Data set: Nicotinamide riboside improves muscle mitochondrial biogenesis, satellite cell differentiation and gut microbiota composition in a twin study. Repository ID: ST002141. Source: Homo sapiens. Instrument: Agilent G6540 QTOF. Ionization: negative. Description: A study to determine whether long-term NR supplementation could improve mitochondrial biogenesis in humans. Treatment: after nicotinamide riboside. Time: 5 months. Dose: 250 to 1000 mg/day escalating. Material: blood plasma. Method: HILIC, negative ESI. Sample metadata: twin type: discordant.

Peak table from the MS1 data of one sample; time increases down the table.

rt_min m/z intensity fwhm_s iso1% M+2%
1.76 559.002 9.4e2 8 - -
1.76 649.001 8.4e2 15 - -
1.76 346.998 8.2e2 7 - -
1.76 634.995 7.8e2 12 - -
1.77 631.001 1.1e3 31 - -
1.77 502.995 1.1e3 14 - -
1.77 416.996 1.1e3 6 - -
1.77 500.992 1.0e3 14 - -
1.77 897.006 8.9e2 23 - -
1.77 650.997 8.1e2 14 - -
1.77 618.994 8.0e2 8 - -
1.78 470.989 9.4e2 7 - -
1.78 348.996 8.9e2 16 - -
1.78 659.010 8.6e2 14 - -
1.78 713.008 8.1e2 4 - -
1.79 250.994 1.1e3 20 - -
1.79 691.004 1.0e3 20 - -
1.79 382.999 9.3e2 8 - -
1.79 318.989 9.2e2 3 - -
1.79 721.003 9.1e2 9 - -
1.79 609.000 8.6e2 24 - -
1.79 694.995 7.8e2 7 - -
1.79 610.991 7.7e2 5 - -
1.80 262.995 8.8e2 16 - -
1.80 506.994 8.7e2 7 - -
1.80 414.992 8.5e2 7 - -
1.80 652.992 8.0e2 7 - -
1.81 841.007 9.5e2 26 - -
1.81 711.003 8.0e2 32 - -
1.81 646.998 7.9e2 7 - -
1.82 480.996 1.0e3 30 - -
1.82 302.991 9.4e2 9 - -
1.82 685.007 9.4e2 23 - -
1.82 541.000 9.2e2 12 - -
1.82 558.998 8.9e2 15 - -
1.82 727.003 8.2e2 58 - -
1.82 665.008 8.0e2 6 - -
1.82 812.996 7.6e2 12 - -
1.83 478.997 9.7e2 18 - -
1.83 861.003 8.6e2 29 - -
1.83 679.004 8.0e2 13 - -
1.84 422.997 1.2e3 13 - -
1.84 598.992 1.0e3 11 - -
1.84 436.991 9.9e2 2 - -
1.84 661.001 9.7e2 68 - -
1.84 528.994 9.7e2 15 - -
1.84 280.985 9.7e2 4 - -
1.84 604.996 9.6e2 12 - -
1.84 476.991 9.4e2 9 - -
1.84 801.009 9.3e2 36 - -
1.84 498.998 8.6e2 13 - -
1.84 589.000 8.1e2 4 - -
1.84 340.993 7.9e2 6 - -
1.85 392.990 1.1e3 28 - -
1.85 386.992 1.1e3 75 - -
1.85 197.068 1.1e3 4 - -
1.85 568.998 1.1e3 63 - -
1.85 354.990 9.4e2 16 - -
1.85 717.006 8.8e2 5 - -
1.85 296.996 8.6e2 4 - -
1.85 316.988 8.1e2 13 - -
1.85 242.988 8.1e2 12 - -
1.85 781.005 7.7e2 20 - -
1.85 733.014 7.6e2 4 - -
1.85 369.000 7.6e2 6 - -
1.87 336.993 1.1e3 15 - -
1.87 404.997 9.9e2 6 - -
1.87 582.997 9.5e2 6 - -
1.87 544.990 8.9e2 5 - -
1.87 767.005 8.7e2 31 - -
1.87 723.000 7.7e2 15 - -
1.88 524.997 1.1e3 55 - -
1.88 635.000 1.0e3 31 - -
1.88 649.002 1.0e3 7 - -
1.88 574.996 9.5e2 14 - -
1.88 507.001 9.4e2 4 - -
1.88 627.002 8.6e2 24 - -
1.88 576.992 7.9e2 10 - -
1.88 905.007 7.9e2 25 - -
1.89 372.999 1.2e3 11 - -
1.89 400.991 1.1e3 17 - -
1.89 475.002 9.3e2 6 - -
1.89 256.985 8.3e2 6 - -
1.89 378.999 8.2e2 23 - -
1.90 500.999 1.1e3 25 - -
1.90 444.994 9.7e2 7 - -
1.90 414.998 9.7e2 7 - -
1.90 607.002 8.9e2 7 - -
1.90 572.997 8.8e2 29 - -
1.90 622.995 8.8e2 21 - -
1.90 362.996 8.4e2 9 - -
1.90 827.005 8.3e2 80 - -
1.90 741.001 8.2e2 12 - -
1.90 594.990 8.0e2 5 - -
1.90 761.005 7.8e2 26 - -
1.91 426.992 1.1e3 17 - -
1.91 598.998 1.0e3 35 - -
1.91 332.998 9.8e2 15 - -
1.91 356.994 9.8e2 4 - -
1.91 560.998 9.6e2 8 - -
